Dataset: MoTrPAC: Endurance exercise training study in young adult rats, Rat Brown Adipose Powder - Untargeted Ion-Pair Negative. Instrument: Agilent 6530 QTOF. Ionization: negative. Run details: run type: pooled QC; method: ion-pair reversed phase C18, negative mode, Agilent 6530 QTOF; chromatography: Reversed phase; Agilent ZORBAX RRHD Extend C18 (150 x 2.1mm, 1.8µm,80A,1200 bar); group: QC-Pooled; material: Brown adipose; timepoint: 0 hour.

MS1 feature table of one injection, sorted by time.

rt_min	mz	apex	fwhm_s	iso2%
14.48	891.965	8.6e3	11	-
14.48	787.219	7.2e3	7	-
14.48	1061.915	5.9e3	10	-
14.48	1102.004	3.4e3	45	-
14.48	963.989	2.5e3	26	-
14.48	1131.998	2.5e3	12	-
14.49	472.322	5.4e3	5	-
14.49	489.348	4.5e3	11	-
14.49	794.923	3.5e3	5	-
14.49	1180.005	2.6e3	8	-
14.49	570.309	2.6e3	24	-
14.51	389.293	5.9e3	41	-
14.51	1058.002	3.4e3	37	-
14.51	402.280	2.7e3	34	-
14.53	402.218	8.8e3	5	-
14.53	544.258	3.5e3	35	-
14.53	973.998	2.6e3	40	-
14.54	388.232	7.8e3	5	-
14.54	1044.296	7.7e3	7	-
14.54	291.186	4.1e3	5	-
14.54	1066.277	2.8e3	5	-
14.54	868.031	2.5e3	9	-
14.54	295.218	2.5e3	5	-
14.56	564.294	6.3e3	7	-
14.56	1084.004	3.4e3	37	-
14.58	283.229	4.3e3	6	-
14.58	974.258	4.1e3	8	-
14.58	581.312	3.9e3	5	-
14.58	419.169	3.4e3	4	-
14.58	498.324	2.9e3	6	-
14.59	683.234	9.6e3	5	20
14.59	529.313	6.7e3	7	-
14.59	768.209	6.0e3	4	-
14.59	1160.909	3.7e3	10	-
14.59	853.184	3.6e3	6	-
14.61	821.007	1.0e4	8	-
14.61	905.981	7.3e3	7	28
14.61	494.279	4.4e3	19	-
14.61	384.209	2.7e3	6	-
14.61	1161.998	2.6e3	12	-
14.63	227.194	7.2e3	6	-
14.63	505.329	7.2e3	7	-
14.63	279.154	6.8e3	5	-
14.63	518.253	6.7e3	6	-
14.63	767.425	4.2e3	5	-
14.63	754.498	3.9e3	6	-
14.63	374.153	3.3e3	6	-
14.64	900.232	1.1e4	6	-
14.64	808.569	8.5e3	18	34
14.64	745.446	8.4e3	5	-
14.64	985.207	6.8e3	6	-
14.64	323.158	5.2e3	9	-
14.64	602.315	2.2e3	6	-
14.66	362.181	1.0e4	4	-
14.66	302.160	1.0e4	4	-
14.66	983.966	6.9e3	41	-
14.66	363.179	4.5e3	4	-
14.66	611.361	3.7e3	10	-
14.66	554.440	3.1e3	4	-
14.66	303.158	2.9e3	5	-
14.68	821.018	1.1e4	6	-
14.68	900.242	9.7e3	6	-
14.68	378.223	8.7e3	5	-
14.68	809.584	4.9e3	6	-
14.68	494.288	4.3e3	6	-
14.68	494.315	3.4e3	23	-
14.68	984.987	2.6e3	9	-
14.68	902.240	2.3e3	8	-
14.68	143.987	2.3e3	14	-
14.68	732.290	2.2e3	5	-
14.68	611.299	2.2e3	4	-
14.69	1000.284	6.3e3	6	-
14.69	685.415	6.1e3	5	-
14.69	734.395	5.9e3	5	-
14.69	824.534	5.7e3	7	-
14.69	1020.310	4.2e3	7	-
14.69	489.356	4.2e3	6	-
14.69	822.588	2.3e3	14	-
14.71	393.164	9.1e3	6	-
14.71	985.218	7.2e3	6	-
14.71	603.294	5.2e3	5	-
14.71	555.293	3.4e3	5	-
14.71	280.154	3.2e3	7	-
14.71	737.046	3.0e3	6	-
14.71	578.366	2.9e3	6	-
14.71	283.257	2.7e3	7	-
14.71	554.293	2.4e3	6	-
14.73	529.281	9.5e3	4	-
14.73	397.219	9.0e3	4	-
14.73	1160.934	3.2e3	8	-
14.73	637.348	2.7e3	7	-
14.73	402.289	2.6e3	7	-
14.78	401.899	5.6e3	14	-
14.78	826.787	3.4e3	5	-
14.78	894.942	3.1e3	5	-
14.78	568.351	3.0e3	8	-
14.78	911.764	2.6e3	5	-
14.78	1038.019	2.3e3	8	-
14.79	680.267	9.4e3	4	-
14.79	765.244	5.6e3	3	-
14.79	486.876	5.5e3	7	-
14.79	571.854	5.0e3	13	-
14.79	253.217	5.0e3	6	-
14.79	741.810	4.0e3	6	-
14.79	908.234	3.2e3	8	-
14.79	316.921	3.0e3	10	-
14.79	1046.349	2.6e3	10	-
14.81	655.307	1.0e4	8	-
14.81	404.248	8.9e3	4	-
14.81	519.215	6.1e3	4	-
14.81	557.428	5.4e3	6	-
14.81	823.258	4.9e3	8	-
14.81	629.248	4.5e3	4	-
14.81	662.332	3.6e3	6	-
14.81	489.366	3.3e3	9	-
14.81	570.331	2.6e3	9	-
14.81	495.298	2.2e3	14	-
14.81	382.130	2.2e3	19	-
14.81	337.185	2.2e3	9	-
14.83	665.167	4.1e3	5	-
14.84	531.273	1.1e4	5	-
14.84	580.190	6.3e3	4	-
14.84	605.246	4.9e3	5	-
14.84	535.241	4.2e3	5	-
14.84	652.380	3.7e3	9	-
14.84	758.410	2.6e3	4	-
14.84	750.145	2.6e3	4	-
14.84	685.276	2.6e3	5	-
14.84	776.454	2.4e3	4	-
14.84	620.218	2.4e3	4	-
14.84	659.346	2.4e3	10	-
14.84	637.363	2.3e3	6	-
14.84	627.228	2.2e3	4	-
14.86	552.331	1.1e4	6	-
14.86	556.193	6.1e3	4	-
14.86	739.283	5.0e3	8	-
14.86	818.501	4.8e3	5	-
14.86	295.228	3.9e3	4	-
14.86	979.493	3.8e3	6	-
14.86	641.171	3.7e3	4	-
14.86	414.265	3.4e3	4	-
14.86	307.194	3.1e3	6	-
14.86	734.411	3.0e3	5	-
14.86	669.298	3.0e3	5	-
14.88	976.306	1.1e4	8	18
14.88	592.251	8.1e3	4	-
14.88	328.192	7.4e3	10	-
14.88	407.188	7.1e3	10	-
14.88	378.157	6.8e3	4	-
14.88	225.186	6.3e3	8	-
14.88	673.358	5.7e3	10	-
14.88	645.309	4.2e3	8	-
14.88	677.230	3.4e3	4	-
14.88	833.465	3.1e3	4	-
14.88	335.190	3.0e3	4	-
14.89	665.095	1.0e4	11	-
14.89	453.261	9.5e3	3	-
14.89	566.330	9.3e3	7	-
14.89	429.261	9.3e3	6	-
14.89	390.265	9.2e3	6	-
14.89	666.299	8.2e3	4	-
14.89	531.347	7.3e3	6	-
14.89	651.377	6.8e3	10	-
14.89	750.072	6.8e3	11	-
14.89	844.516	6.6e3	6	-
14.89	835.049	6.3e3	11	-
14.89	366.265	6.0e3	6	-
14.89	920.028	4.5e3	12	-
14.89	758.334	4.5e3	10	-
14.89	843.313	4.3e3	10	-
14.89	297.243	3.7e3	9	-
14.89	528.275	3.5e3	4	-
14.89	929.494	3.4e3	8	-
14.89	928.292	3.2e3	9	-
14.89	829.523	2.8e3	6	-
14.89	1013.268	2.6e3	9	-
14.91	1005.007	3.5e3	12	-
14.91	503.334	2.9e3	7	-
14.91	779.210	2.4e3	6	-
14.91	1098.244	2.2e3	8	-
14.93	843.250	5.0e3	3	-
14.93	594.300	3.4e3	5	-
14.94	812.456	2.2e3	5	-
14.96	609.257	9.5e3	6	-
14.96	436.253	9.2e3	5	-
14.96	1002.322	7.6e3	8	-
14.96	714.298	5.3e3	5	-
14.96	892.516	5.0e3	8	-
14.96	850.469	4.4e3	5	-
14.96	848.453	4.4e3	6	-
14.96	694.233	3.8e3	8	-
14.96	972.372	3.2e3	6	-
14.96	1026.321	3.0e3	8	-
14.96	303.232	2.7e3	6	-
14.96	435.211	2.3e3	7	-
14.96	812.515	2.3e3	7	-
14.98	279.233	1.1e4	7	-
14.98	826.469	8.9e3	6	-
14.98	755.211	7.6e3	4	-
14.98	582.282	7.1e3	4	-
14.98	953.494	5.9e3	6	-
14.98	840.188	4.4e3	4	-
14.98	482.348	4.1e3	4	-
14.98	854.501	3.4e3	4	-
14.98	925.167	2.7e3	4	-
14.99	687.324	9.0e3	5	-
14.99	945.231	8.4e3	4	-
14.99	684.350	7.6e3	4	-
14.99	1128.588	6.1e3	4	-
14.99	1030.210	5.0e3	4	-
14.99	1115.185	3.9e3	4	-
14.99	1114.623	3.8e3	4	-
14.99	446.288	3.8e3	5	-
14.99	423.250	3.3e3	5	-
14.99	275.202	2.3e3	5	-
15.01	557.363	9.4e3	5	-
15.01	656.266	9.1e3	6	-
15.01	1052.336	9.0e3	10	27
15.01	655.421	7.8e3	5	-
15.01	543.306	6.9e3	5	-
15.01	1104.588	5.1e3	5	-
15.01	741.244	4.7e3	3	-
15.01	213.186	2.8e3	4	-
15.01	1189.565	2.6e3	4	-
15.03	948.372	8.0e3	6	19
15.03	412.253	6.8e3	4	-
15.03	646.233	5.6e3	6	-
15.03	558.288	5.4e3	5	-
15.03	540.333	4.2e3	6	-
15.03	546.285	3.9e3	7	-
15.03	731.211	3.5e3	6	-
15.03	1090.622	3.3e3	4	-
15.03	399.251	2.4e3	5	-
15.04	844.517	6.0e3	6	25
15.04	1080.588	5.2e3	5	-
15.04	1097.679	5.2e3	4	-
15.04	830.501	3.7e3	6	-
15.04	564.335	2.7e3	5	-
15.04	1165.567	2.3e3	4	-
15.04	816.188	2.2e3	6	-
15.06	881.569	7.2e3	4	-
15.06	1006.209	6.6e3	8	21
15.06	858.532	6.3e3	6	-
15.06	271.228	5.3e3	4	-
15.06	349.206	3.8e3	5	-
15.06	816.484	2.6e3	7	-
15.06	966.548	2.3e3	4	-
15.08	532.193	4.9e3	4	-
15.08	1091.187	4.7e3	7	-
15.08	1176.162	3.9e3	7	-
15.08	617.170	3.7e3	4	-
15.08	702.146	2.6e3	4	-
15.08	671.351	2.5e3	6	-
15.08	943.509	2.4e3	6	-
15.09	496.267	6.9e3	5	-
15.09	1050.319	6.8e3	8	-
15.09	251.201	5.9e3	5	-
15.09	472.303	5.1e3	5	-
15.09	568.253	4.1e3	5	-
15.09	433.236	3.5e3	7	-
15.09	496.232	3.0e3	8	-
15.09	409.306	2.6e3	4	-
15.09	614.331	2.6e3	6	-
15.09	679.306	2.2e3	4	-
15.11	405.261	7.2e3	5	-
15.11	767.259	5.3e3	5	-
15.11	567.290	4.8e3	5	-
15.11	611.272	4.6e3	5	-
15.11	852.238	2.9e3	5	-
15.11	937.213	2.8e3	4	-
15.11	629.357	2.4e3	5	-
15.13	307.194	9.4e3	5	-
15.13	647.320	6.2e3	5	-
15.13	628.363	5.6e3	6	-
15.13	342.265	4.6e3	5	-
15.13	680.362	3.2e3	5	-
15.13	1076.652	3.0e3	5	-
15.13	570.325	2.9e3	13	-
15.13	469.292	2.8e3	6	-
15.13	648.339	2.2e3	4	-
15.13	696.249	2.2e3	8	-
15.13	716.313	2.2e3	5	-
15.13	1161.631	2.2e3	5	-
15.14	573.423	6.5e3	5	-
15.14	982.207	6.3e3	5	-
15.14	1052.654	5.1e3	4	-
15.14	1067.186	4.6e3	6	-
15.14	834.531	3.8e3	6	-
15.14	569.321	3.5e3	6	-
15.14	471.266	2.9e3	21	-
15.14	1137.631	2.7e3	4	-
15.14	820.516	2.2e3	4	-
15.16	897.232	8.2e3	5	-
15.16	607.261	6.0e3	5	-
15.16	457.401	2.5e3	5	-
15.16	883.589	2.5e3	4	-
15.16	378.216	2.4e3	4	-
15.16	884.591	2.3e3	6	-
15.18	381.232	9.8e3	5	-
15.18	558.207	6.8e3	6	-
15.18	643.184	5.7e3	4	-
15.18	728.163	4.0e3	5	-
15.18	406.264	3.5e3	5	-
15.18	316.921	3.1e3	15	-
15.18	629.242	3.0e3	5	-
15.18	813.139	2.9e3	4	-
15.18	656.367	2.8e3	5	-
15.18	592.323	2.7e3	6	-
15.18	898.117	2.5e3	4	-
15.19	594.267	9.3e3	5	-
15.19	424.178	9.3e3	12	-
15.19	571.853	6.9e3	13	-
15.19	486.876	6.9e3	13	-
15.19	297.243	4.8e3	6	-
15.19	679.249	4.6e3	4	-
15.19	594.133	4.5e3	12	-
15.19	640.346	4.4e3	6	-
15.19	679.110	4.3e3	11	-
15.19	604.407	4.1e3	12	-
15.19	826.785	3.7e3	13	-
15.19	911.764	3.2e3	12	-
15.19	764.227	3.1e3	6	-
15.19	764.087	2.9e3	11	-
15.19	593.365	2.7e3	5	-
15.19	657.277	2.7e3	4	-
15.19	1081.718	2.5e3	11	-
15.19	849.064	2.2e3	11	-
15.21	459.297	7.3e3	5	-
15.21	741.808	5.1e3	12	-
15.21	231.943	3.5e3	13	-
15.21	593.305	3.5e3	6	-
15.21	419.277	3.3e3	4	-
15.21	367.231	3.2e3	13	-
15.21	356.280	2.8e3	4	-
15.21	399.323	2.4e3	14	-
15.21	560.307	2.3e3	4	-
15.21	934.178	2.2e3	4	-
15.23	604.362	1.0e4	6	-
15.23	502.294	8.3e3	5	-
15.23	458.349	8.1e3	6	-
15.23	549.319	6.1e3	6	13
15.23	431.278	5.7e3	5	34
15.23	656.831	5.3e3	13	-
15.23	401.898	4.8e3	14	-
15.23	543.324	4.4e3	7	-
15.23	923.652	4.1e3	4	-
15.23	161.093	3.7e3	6	-
15.23	1141.143	3.0e3	5	-
15.23	461.363	2.7e3	7	-
15.23	996.741	2.6e3	12	-
15.23	801.529	2.4e3	4	-
15.24	801.233	8.5e3	5	-
15.24	435.297	7.6e3	5	-
15.24	563.271	7.5e3	4	-
15.24	886.211	7.2e3	5	-
15.24	461.322	6.9e3	6	-
15.24	526.306	6.6e3	4	-
15.24	425.258	5.7e3	5	-
15.24	668.313	5.6e3	5	-
15.24	971.188	5.6e3	5	-
15.24	368.280	4.5e3	5	-
15.24	1056.168	4.4e3	5	-
15.24	692.314	4.2e3	5	-
15.24	543.328	3.9e3	8	-
15.24	506.293	3.7e3	7	-
15.24	648.248	3.4e3	4	-
15.24	753.291	3.4e3	5	-
15.24	713.353	3.3e3	3	-
15.24	398.328	2.9e3	5	-
15.24	205.083	2.9e3	6	-
15.24	386.195	2.9e3	5	-
15.24	923.248	2.9e3	4	-
15.24	733.228	2.8e3	4	-
15.24	719.273	2.7e3	4	-
15.24	383.220	2.6e3	5	-
15.24	862.270	2.3e3	4	-
15.24	673.369	2.3e3	4	-
15.26	924.371	7.6e3	5	-
15.26	481.329	6.1e3	5	14
15.26	687.383	5.4e3	5	-
15.26	585.303	4.8e3	4	-
15.26	469.285	3.9e3	5	-
15.26	375.250	3.2e3	4	-
15.26	566.501	2.4e3	7	-
15.28	1019.651	6.8e3	5	-
15.28	622.234	6.7e3	5	-
15.28	1067.185	6.5e3	10	-
15.28	707.210	4.9e3	4	-
15.28	528.474	3.9e3	13	-
15.28	792.187	3.0e3	4	-
15.28	727.414	3.0e3	8	-
15.28	1041.633	2.8e3	7	-
15.28	513.309	2.5e3	5	-
15.29	362.195	9.7e3	5	-
15.29	359.220	7.6e3	5	-
15.29	1032.588	7.2e3	5	-
15.29	534.283	5.0e3	5	-
15.29	1117.566	3.7e3	5	-
15.29	515.277	2.9e3	5	-
15.29	521.308	2.3e3	8	-
